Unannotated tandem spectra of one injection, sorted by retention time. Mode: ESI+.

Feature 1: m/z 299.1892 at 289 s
-----
117.0434 / 15
131.0607 / 18
133.0767 / 37
141.0457 / 17
143.0617 / 20
155.0634 / 100
159.0952 / 38
169.0828 / 23
173.1117 / 23
183.0983 / 24
197.1139 / 58
210.1221 / 14
211.1313 / 63
253.1805 / 96
-----

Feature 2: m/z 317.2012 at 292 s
-----
131.0608 / 7
145.0407 / 11
147.0580 / 7
157.0441 / 6
171.0604 / 17
187.0927 / 100
188.0969 / 18
199.0945 / 19
209.1139 / 5
213.1101 / 20
227.1275 / 11
269.1748 / 6
315.1861 / 16
317.1990 / 5
-----

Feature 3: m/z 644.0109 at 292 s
-----
121.0779 / 4
123.0918 / 4
185.0217 / 7
187.0869 / 4
279.2234 / 4
315.1859 / 15
479.3510 / 5
584.2606 / 4
624.2526 / 7
641.2576 / 6
641.4004 / 100
642.2659 / 6
642.4045 / 47
644.0084 / 9
-----

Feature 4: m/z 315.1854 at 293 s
-----
131.0614 / 7
145.0418 / 9
147.0576 / 9
157.0430 / 10
171.0603 / 15
173.0756 / 5
187.0929 / 100
188.0967 / 12
199.0935 / 17
209.1157 / 6
213.1106 / 17
227.1273 / 8
269.1777 / 4
315.1856 / 12
-----

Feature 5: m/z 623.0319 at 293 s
-----
289.9305 / 6
331.9448 / 10
351.9517 / 6
393.9641 / 20
413.9718 / 12
415.9667 / 12
455.9836 / 15
457.9791 / 6
475.9897 / 18
477.9863 / 30
540.0049 / 86
541.0094 / 8
558.0155 / 30
623.0324 / 100
-----

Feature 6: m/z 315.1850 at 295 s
-----
131.0606 / 6
145.0420 / 7
147.0577 / 9
157.0429 / 7
171.0601 / 15
173.0749 / 4
187.0929 / 100
188.0963 / 13
199.0933 / 15
209.1143 / 6
213.1098 / 17
227.1265 / 7
269.1764 / 5
315.1849 / 12
-----

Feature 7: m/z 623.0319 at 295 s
-----
289.9315 / 5
331.9450 / 7
351.9519 / 7
393.9644 / 19
413.9709 / 10
415.9664 / 13
455.9825 / 17
457.9796 / 5
475.9904 / 19
477.9856 / 32
540.0040 / 86
541.0068 / 11
558.0167 / 29
623.0319 / 100
-----

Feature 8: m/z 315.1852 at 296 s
-----
131.0608 / 7
145.0416 / 8
147.0587 / 8
157.0430 / 7
171.0596 / 15
187.0928 / 100
188.0964 / 12
199.0940 / 15
209.1149 / 5
213.1099 / 20
227.1272 / 7
269.1776 / 5
271.1927 / 6
315.1839 / 9
-----

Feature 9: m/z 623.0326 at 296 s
-----
289.9317 / 5
331.9432 / 11
351.9507 / 7
393.9639 / 21
413.9710 / 13
415.9673 / 13
455.9846 / 18
457.9796 / 4
475.9899 / 19
477.9854 / 32
540.0046 / 90
541.0063 / 10
558.0150 / 28
623.0320 / 100
-----

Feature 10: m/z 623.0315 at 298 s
-----
289.9298 / 6
331.9438 / 10
351.9512 / 8
393.9633 / 24
413.9713 / 14
415.9661 / 13
455.9837 / 19
457.9806 / 5
475.9887 / 24
477.9848 / 37
540.0038 / 91
541.0068 / 10
558.0158 / 29
623.0321 / 100
-----

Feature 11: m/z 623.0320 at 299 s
-----
331.9443 / 13
351.9515 / 10
353.9467 / 6
393.9637 / 22
413.9699 / 13
415.9673 / 12
455.9828 / 16
457.9781 / 6
475.9900 / 18
477.9844 / 35
540.0040 / 90
541.0076 / 8
558.0157 / 28
623.0317 / 100
-----

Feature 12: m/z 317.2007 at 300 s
-----
109.0740 / 33
133.0770 / 23
147.0571 / 15
149.0734 / 100
171.0590 / 18
173.0756 / 15
187.0929 / 25
189.1087 / 14
197.1136 / 15
199.0936 / 19
253.1800 / 18
269.1774 / 15
271.1927 / 39
317.1999 / 21
-----

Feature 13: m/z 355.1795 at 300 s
-----
153.0335 / 16
179.0139 / 100
180.0171 / 10
191.0152 / 10
197.0259 / 10
233.0653 / 41
234.0658 / 10
251.0774 / 17
267.0864 / 17
283.0847 / 30
285.1019 / 10
305.1362 / 7
337.1373 / 8
337.1677 / 16
-----

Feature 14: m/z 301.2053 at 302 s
-----
105.0418 / 26
109.0736 / 46
121.0767 / 29
123.0909 / 51
133.0769 / 57
145.0774 / 56
147.0940 / 100
159.0959 / 36
173.1108 / 29
187.0931 / 22
199.1306 / 39
241.1796 / 29
255.1968 / 58
301.2056 / 37
-----

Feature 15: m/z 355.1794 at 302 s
-----
109.0745 / 6
153.0327 / 9
179.0148 / 15
191.0131 / 15
205.0665 / 6
233.0657 / 100
234.0694 / 12
251.0744 / 10
267.0876 / 19
283.0847 / 9
302.2102 / 7
329.1606 / 11
337.1354 / 18
337.1642 / 18
-----

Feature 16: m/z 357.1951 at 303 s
-----
91.0223 / 9
107.0580 / 6
131.0252 / 9
179.0156 / 23
191.0165 / 9
191.0889 / 18
197.1154 / 9
205.0684 / 9
233.0653 / 100
234.0650 / 10
251.0763 / 11
329.1613 / 16
337.1375 / 13
357.1945 / 25
-----

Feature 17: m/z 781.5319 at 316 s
-----
133.0601 / 1
147.0219 / 1
163.0880 / 1
184.0558 / 2
189.1051 / 1
194.9843 / 1
313.2623 / 1
321.2346 / 1
421.2283 / 1
481.2967 / 1
611.4661 / 1
779.3158 / 1
779.4587 / 1
781.5316 / 100
-----

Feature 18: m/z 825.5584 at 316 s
-----
124.9752 / 1
147.0197 / 2
175.0527 / 1
184.0548 / 13
185.0586 / 1
227.1127 / 5
245.1241 / 2
246.1279 / 2
313.2633 / 3
371.1968 / 1
481.3407 / 1
483.3655 / 3
484.3659 / 2
825.5583 / 100
-----

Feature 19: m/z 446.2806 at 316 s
-----
91.0249 / 5
109.0744 / 3
123.0550 / 3
129.0440 / 3
133.0656 / 5
144.0540 / 4
177.0910 / 4
225.1420 / 3
425.2875 / 3
443.2735 / 3
443.3483 / 5
444.3104 / 3
444.3458 / 4
446.2806 / 100
-----

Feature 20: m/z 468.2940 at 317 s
-----
89.0298 / 4
135.0922 / 4
140.0435 / 4
144.0542 / 4
163.0898 / 5
166.0699 / 5
189.1452 / 5
423.3197 / 4
441.3344 / 3
451.3165 / 4
465.2904 / 13
465.7868 / 3
466.2916 / 8
468.2939 / 100
-----

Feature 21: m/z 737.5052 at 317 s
-----
184.0535 / 3
239.1129 / 1
394.3242 / 1
437.1904 / 1
735.3792 / 1
737.5045 / 100
-----

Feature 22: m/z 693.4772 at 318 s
-----
184.0560 / 2
349.2258 / 1
357.1973 / 1
691.4207 / 2
693.4776 / 100
-----

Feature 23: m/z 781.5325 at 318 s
-----
184.0565 / 2
247.1186 / 1
299.1431 / 1
313.2629 / 2
321.2268 / 1
349.2282 / 1
437.1888 / 1
465.2870 / 1
481.3115 / 1
611.4629 / 1
781.5303 / 100
-----

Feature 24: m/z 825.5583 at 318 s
-----
147.0224 / 4
171.0834 / 3
184.0531 / 14
189.0905 / 3
227.1111 / 25
228.1180 / 3
245.1230 / 24
309.1831 / 2
313.2634 / 28
314.2647 / 6
483.3629 / 13
484.3642 / 6
497.2735 / 2
825.5586 / 100
-----

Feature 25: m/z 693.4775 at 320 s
-----
109.0743 / 1
119.0608 / 1
184.0549 / 2
185.0551 / 1
349.2251 / 1
357.1933 / 1
395.2701 / 1
691.4250 / 2
693.4783 / 100
-----

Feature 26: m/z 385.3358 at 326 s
-----
84.0137 / 22
95.0563 / 22
97.0363 / 14
97.0738 / 21
102.0274 / 29
109.0727 / 19
130.0261 / 42
148.0381 / 33
268.2863 / 100
269.2922 / 21
292.2890 / 24
310.2993 / 73
311.3004 / 31
385.3367 / 31
-----

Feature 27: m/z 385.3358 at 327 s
-----
83.0550 / 8
93.0393 / 7
97.0367 / 12
107.0578 / 9
130.0249 / 18
148.0365 / 8
149.1084 / 8
268.2869 / 100
269.2896 / 20
292.2887 / 27
293.2847 / 10
310.2987 / 53
311.2975 / 21
385.3332 / 16
-----

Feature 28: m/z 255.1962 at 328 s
-----
107.0569 / 4
117.0441 / 7
128.0367 / 11
129.0432 / 15
131.0602 / 58
132.0635 / 9
133.0769 / 5
143.0614 / 26
144.0668 / 7
171.0968 / 7
173.1121 / 100
174.1150 / 7
185.1137 / 39
213.1454 / 4
-----

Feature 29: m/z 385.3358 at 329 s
-----
95.0554 / 10
97.0362 / 12
97.0725 / 14
103.0215 / 9
109.0754 / 9
130.0258 / 16
148.0370 / 10
149.1084 / 12
268.2862 / 100
269.2899 / 23
292.2888 / 32
310.2983 / 47
311.2983 / 22
385.3347 / 20
-----

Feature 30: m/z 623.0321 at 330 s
-----
289.9315 / 8
331.9443 / 13
351.9510 / 9
393.9641 / 20
413.9711 / 13
415.9670 / 15
455.9826 / 19
457.9792 / 6
475.9894 / 21
477.9855 / 38
540.0038 / 100
541.0074 / 10
558.0157 / 34
623.0317 / 100
-----

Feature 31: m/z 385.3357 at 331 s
-----
83.0544 / 13
95.0574 / 9
96.0509 / 12
97.0350 / 15
121.0759 / 10
135.0924 / 11
149.1106 / 15
268.2864 / 100
269.2919 / 33
292.2874 / 50
293.2852 / 10
310.2992 / 60
311.3002 / 29
385.3362 / 23
-----

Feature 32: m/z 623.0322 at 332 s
-----
289.9310 / 7
331.9443 / 11
351.9493 / 7
393.9646 / 22
413.9690 / 14
415.9654 / 13
455.9831 / 18
457.9792 / 7
475.9909 / 22
477.9851 / 35
540.0034 / 90
541.0075 / 10
558.0154 / 30
623.0322 / 100
-----

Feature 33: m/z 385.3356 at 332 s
-----
96.0513 / 11
97.0371 / 11
97.0749 / 11
109.0742 / 24
135.0916 / 11
149.1094 / 15
268.2874 / 100
269.2896 / 22
292.2878 / 37
293.2717 / 15
310.3003 / 63
311.3000 / 25
324.3127 / 10
325.3009 / 12
-----

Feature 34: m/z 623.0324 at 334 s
-----
289.9316 / 6
331.9433 / 11
351.9515 / 9
393.9638 / 22
413.9706 / 13
415.9659 / 11
455.9832 / 17
457.9785 / 6
475.9886 / 21
477.9862 / 34
540.0040 / 92
541.0062 / 9
558.0156 / 28
623.0311 / 100
-----

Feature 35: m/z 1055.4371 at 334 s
-----
149.0734 / 3
184.0588 / 5
367.1296 / 3
453.1708 / 3
539.2052 / 3
611.2526 / 2
625.2443 / 5
681.3587 / 2
711.2962 / 4
1051.5905 / 2
1052.5402 / 3
1053.5430 / 4
1055.4380 / 100
-----

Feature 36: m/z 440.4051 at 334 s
-----
102.0643 / 28
109.0729 / 11
121.0746 / 12
123.0903 / 15
133.0779 / 19
135.0943 / 13
147.0929 / 22
161.1106 / 11
173.1152 / 14
283.2511 / 62
300.2765 / 13
340.3135 / 100
341.3166 / 40
440.4045 / 61
-----

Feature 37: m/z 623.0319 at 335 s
-----
331.9437 / 9
393.9646 / 19
413.9715 / 13
415.9669 / 12
455.9835 / 18
457.9773 / 7
475.9894 / 19
477.9856 / 34
540.0041 / 86
541.0076 / 8
545.2138 / 7
558.0154 / 26
605.2417 / 7
623.0321 / 100
-----

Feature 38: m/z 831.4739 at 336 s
-----
184.0542 / 24
229.1282 / 2
313.2622 / 8
493.3864 / 3
575.2296 / 5
576.2345 / 2
651.4497 / 2
659.3638 / 6
660.3683 / 2
669.4289 / 2
829.0515 / 2
829.4514 / 2
829.5224 / 2
831.4745 / 100
-----

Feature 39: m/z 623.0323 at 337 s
-----
331.9442 / 12
351.9521 / 9
393.9644 / 21
413.9703 / 12
415.9671 / 13
455.9835 / 19
475.9892 / 20
477.9854 / 33
540.0042 / 91
541.0077 / 11
545.2191 / 13
558.0176 / 30
605.2396 / 14
623.0320 / 100
-----

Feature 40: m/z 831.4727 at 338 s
-----
165.0715 / 3
184.0533 / 49
185.0567 / 4
255.1456 / 11
313.2618 / 27
413.2113 / 4
493.3829 / 12
575.2308 / 4
659.3719 / 4
669.4161 / 3
814.5682 / 4
829.3941 / 3
829.4581 / 5
831.4760 / 100
-----

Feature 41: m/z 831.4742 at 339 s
-----
184.0542 / 100
185.0570 / 11
255.1469 / 8
297.1731 / 5
313.2655 / 29
314.2675 / 8
376.3103 / 13
377.3141 / 7
493.3819 / 9
573.4010 / 5
829.4490 / 7
829.5375 / 5
831.4813 / 62
-----

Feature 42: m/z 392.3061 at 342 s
-----
80.9874 / 27
93.9984 / 11
136.0485 / 13
150.0673 / 11
164.0831 / 27
178.0982 / 42
192.1165 / 19
221.1604 / 17
236.1461 / 12
250.1638 / 13
262.1641 / 100
263.1680 / 22
290.1963 / 22
374.2953 / 19
-----

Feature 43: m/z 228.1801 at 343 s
-----
67.0213 / 18
79.0227 / 9
81.0392 / 20
83.0558 / 8
91.0244 / 12
93.0401 / 9
95.0564 / 100
97.0720 / 6
107.0588 / 12
109.0731 / 37
123.0910 / 9
133.0757 / 8
147.0923 / 6
175.1273 / 7
-----

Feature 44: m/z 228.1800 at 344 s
-----
67.0208 / 15
79.0216 / 11
81.0386 / 49
83.0545 / 10
91.0236 / 7
93.0403 / 7
95.0563 / 100
96.0586 / 9
105.0430 / 8
109.0731 / 48
119.0594 / 7
123.0908 / 10
133.0769 / 15
175.1273 / 10
-----

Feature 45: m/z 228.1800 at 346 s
-----
67.0213 / 12
69.0371 / 7
79.0221 / 15
81.0390 / 44
91.0239 / 12
93.0393 / 12
95.0564 / 100
96.0606 / 7
107.0584 / 7
109.0740 / 44
119.0592 / 14
123.0915 / 12
133.0754 / 11
175.1275 / 9
-----

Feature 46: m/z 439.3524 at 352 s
-----
95.0566 / 54
109.0740 / 36
121.0747 / 27
123.0909 / 41
135.0939 / 25
137.1088 / 100
147.0927 / 20
173.1134 / 21
189.1450 / 23
191.1608 / 35
201.1457 / 27
203.1616 / 60
215.1613 / 33
437.1855 / 28
-----

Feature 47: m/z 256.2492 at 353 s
-----
74.0285 / 5
83.0540 / 3
88.0449 / 13
102.0626 / 6
158.1329 / 3
256.2499 / 100
-----

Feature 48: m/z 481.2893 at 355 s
-----
168.0453 / 1
355.2157 / 45
356.2193 / 14
357.2161 / 1
373.2268 / 2
383.3180 / 1
479.3087 / 3
481.2881 / 100
-----

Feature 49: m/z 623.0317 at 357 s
-----
331.9442 / 14
393.9634 / 22
413.9703 / 13
415.9659 / 13
455.9832 / 20
475.9900 / 22
477.9859 / 37
538.2553 / 24
540.0048 / 93
541.0065 / 12
558.0152 / 33
565.2444 / 18
566.2476 / 9
623.0315 / 100
-----

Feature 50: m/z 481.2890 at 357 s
-----
168.0450 / 1
355.2164 / 44
356.2208 / 11
357.2194 / 2
373.2285 / 3
383.3220 / 1
479.3438 / 4
481.2883 / 100
-----

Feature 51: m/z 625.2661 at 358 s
-----
393.9642 / 3
413.9715 / 3
455.9814 / 3
475.9895 / 3
477.9859 / 6
538.2545 / 5
540.0042 / 13
541.0085 / 2
558.0146 / 4
565.2442 / 4
566.2498 / 3
622.0287 / 100
623.0313 / 26
625.2656 / 9
-----

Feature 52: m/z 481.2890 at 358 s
-----
140.0492 / 2
153.0684 / 3
167.0503 / 1
168.0424 / 3
355.2154 / 55
356.2180 / 12
357.2207 / 1
373.2280 / 3
374.2370 / 1
415.3511 / 2
479.3062 / 3
479.3440 / 5
481.2885 / 100
-----

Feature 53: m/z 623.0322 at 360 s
-----
331.9442 / 12
351.9517 / 9
393.9633 / 22
413.9723 / 15
415.9672 / 14
455.9834 / 20
475.9900 / 19
477.9854 / 35
538.2552 / 20
540.0043 / 92
541.0074 / 10
558.0149 / 34
565.2416 / 14
623.0322 / 100
-----

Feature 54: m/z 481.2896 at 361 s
-----
95.0557 / 7
109.0738 / 8
111.0889 / 6
137.1098 / 6
140.0471 / 21
153.0680 / 20
168.0450 / 23
191.1598 / 7
355.2168 / 32
356.2197 / 12
415.3482 / 6
478.3311 / 23
479.3448 / 46
481.2862 / 100
-----

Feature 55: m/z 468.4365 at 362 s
-----
85.0715 / 3
102.0634 / 11
109.0728 / 3
311.2837 / 69
312.2889 / 14
328.3091 / 20
368.3438 / 100
369.3480 / 29
370.3474 / 5
412.3719 / 4
453.3276 / 5
465.3278 / 5
466.3257 / 4
468.4362 / 60
-----

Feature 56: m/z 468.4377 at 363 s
-----
85.0348 / 4
102.0627 / 11
123.0922 / 7
184.1501 / 5
311.2833 / 62
312.2880 / 12
328.3130 / 11
368.3450 / 100
369.3492 / 23
370.3592 / 5
412.3708 / 4
453.3359 / 4
465.3232 / 4
468.4381 / 48
-----

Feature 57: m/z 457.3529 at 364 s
-----
95.0568 / 12
121.0747 / 15
123.0903 / 11
133.0778 / 13
193.1423 / 11
201.1483 / 11
421.3415 / 38
422.3433 / 15
423.3215 / 19
437.3390 / 26
438.3392 / 12
439.3529 / 16
442.3404 / 11
455.3467 / 100
-----

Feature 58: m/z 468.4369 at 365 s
-----
81.0388 / 4
102.0621 / 12
123.0896 / 6
159.0939 / 4
311.2855 / 62
312.2885 / 12
313.2903 / 4
328.3113 / 16
368.3430 / 100
369.3500 / 27
370.3572 / 5
453.3323 / 6
465.3322 / 5
468.4379 / 51
-----

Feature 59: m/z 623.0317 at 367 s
-----
289.9323 / 6
331.9446 / 10
351.9524 / 7
393.9633 / 16
413.9703 / 12
415.9662 / 11
455.9825 / 14
457.9789 / 6
475.9887 / 18
477.9855 / 33
540.0037 / 86
541.0054 / 8
558.0134 / 30
623.0317 / 100
-----

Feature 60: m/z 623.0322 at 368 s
-----
289.9321 / 6
331.9444 / 11
351.9534 / 8
393.9642 / 22
413.9715 / 12
415.9670 / 11
455.9840 / 17
457.9809 / 5
475.9897 / 19
477.9867 / 38
540.0048 / 96
541.0060 / 11
558.0150 / 30
623.0317 / 100
-----

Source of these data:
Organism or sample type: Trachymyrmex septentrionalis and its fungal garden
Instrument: impact HD
Latitude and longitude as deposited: 34.69 N, 78.62 W
Material: fungus garden
Extract: dichloromethane:methanol 2:1
Title: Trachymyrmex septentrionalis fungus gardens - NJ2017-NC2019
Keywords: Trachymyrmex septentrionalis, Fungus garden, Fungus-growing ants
